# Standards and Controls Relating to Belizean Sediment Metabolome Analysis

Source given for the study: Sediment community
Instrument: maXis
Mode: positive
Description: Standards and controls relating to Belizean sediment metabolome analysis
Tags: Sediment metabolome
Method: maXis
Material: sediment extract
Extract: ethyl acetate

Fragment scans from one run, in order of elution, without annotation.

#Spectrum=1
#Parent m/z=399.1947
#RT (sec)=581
103.053 [42]
131.048 [712]
132.050 [110]
133.063 [504]
133.102 [52]
134.065 [60]
151.114 [57]
165.063 [41]
177.088 [88]
193.124 [53]
205.088 [42]
207.133 [42]
221.079 [42]
249.117 [41]
249.162 [57]
251.132 [66]
277.158 [999]
278.162 [195]
279.169 [216]
297.132 [53]
323.167 [60]
353.237 [43]
355.107 [60]
365.241 [63]
366.248 [66]
379.227 [115]
397.230 [87]
397.297 [80]
END

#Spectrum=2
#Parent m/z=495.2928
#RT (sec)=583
85.098 [35]
87.042 [35]
89.057 [56]
105.032 [14]
113.130 [15]
115.074 [51]
133.086 [73]
177.089 [14]
177.127 [17]
221.138 [18]
265.161 [12]
275.209 [11]
283.177 [87]
284.188 [16]
299.297 [11]
328.208 [17]
343.310 [11]
343.328 [11]
437.222 [18]
439.228 [16]
441.202 [18]
467.249 [11]
479.394 [22]
481.368 [14]
492.339 [31]
493.275 [234]
493.411 [180]
495.292 [999]
END

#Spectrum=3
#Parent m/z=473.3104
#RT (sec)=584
149.094 [110]
177.090 [241]
178.093 [50]
195.101 [66]
205.085 [90]
223.096 [118]
223.131 [52]
251.090 [39]
251.128 [119]
279.120 [35]
279.158 [102]
297.134 [95]
297.207 [31]
325.201 [69]
353.223 [31]
371.246 [31]
399.237 [116]
400.241 [37]
427.270 [84]
471.365 [999]
END

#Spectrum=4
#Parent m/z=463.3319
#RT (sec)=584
133.101 [46]
135.115 [34]
161.132 [45]
189.127 [125]
311.200 [556]
312.203 [92]
367.263 [999]
368.265 [220]
461.287 [82]
END

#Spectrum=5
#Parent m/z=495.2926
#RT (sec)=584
85.100 [33]
89.057 [35]
97.096 [9]
115.071 [15]
127.149 [12]
133.083 [70]
141.166 [11]
149.094 [13]
151.039 [14]
155.179 [10]
177.091 [20]
177.112 [45]
216.050 [9]
283.175 [49]
284.182 [14]
299.293 [10]
327.220 [10]
343.321 [10]
367.264 [13]
439.229 [11]
439.258 [15]
443.277 [12]
481.317 [10]
492.336 [11]
493.277 [268]
493.359 [23]
493.410 [124]
495.293 [999]
END

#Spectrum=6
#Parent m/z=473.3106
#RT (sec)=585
149.093 [62]
177.089 [163]
195.101 [30]
205.085 [31]
223.094 [95]
241.108 [31]
251.127 [101]
279.158 [51]
297.131 [80]
325.199 [54]
351.184 [44]
353.231 [45]
397.225 [39]
399.237 [86]
425.251 [62]
427.268 [137]
471.365 [999]
END

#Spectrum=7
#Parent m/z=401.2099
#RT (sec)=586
133.063 [979]
134.067 [76]
279.173 [999]
280.177 [200]
END

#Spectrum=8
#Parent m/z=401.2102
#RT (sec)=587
133.063 [999]
134.067 [78]
279.173 [739]
280.176 [146]
END

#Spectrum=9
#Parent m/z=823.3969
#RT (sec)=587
133.063 [173]
279.173 [89]
423.192 [999]
424.196 [307]
425.199 [30]
END

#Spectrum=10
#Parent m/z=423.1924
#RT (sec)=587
89.058 [18]
133.064 [545]
134.067 [31]
277.165 [17]
279.174 [52]
280.177 [19]
405.354 [73]
421.170 [22]
421.208 [21]
421.271 [281]
423.192 [999]
END

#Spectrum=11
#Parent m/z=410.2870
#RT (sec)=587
133.064 [12]
145.090 [11]
157.092 [10]
172.113 [11]
187.136 [13]
188.142 [42]
189.148 [18]
195.124 [9]
200.142 [34]
201.152 [42]
202.155 [30]
204.170 [9]
215.168 [11]
216.175 [19]
228.174 [20]
229.179 [9]
230.191 [27]
242.189 [14]
244.203 [23]
258.219 [35]
259.223 [12]
263.137 [15]
300.268 [194]
301.272 [43]
367.262 [9]
395.221 [18]
408.363 [12]
410.286 [999]
END

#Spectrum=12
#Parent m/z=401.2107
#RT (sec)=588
133.063 [999]
134.067 [76]
279.173 [777]
280.176 [160]
399.308 [41]
END
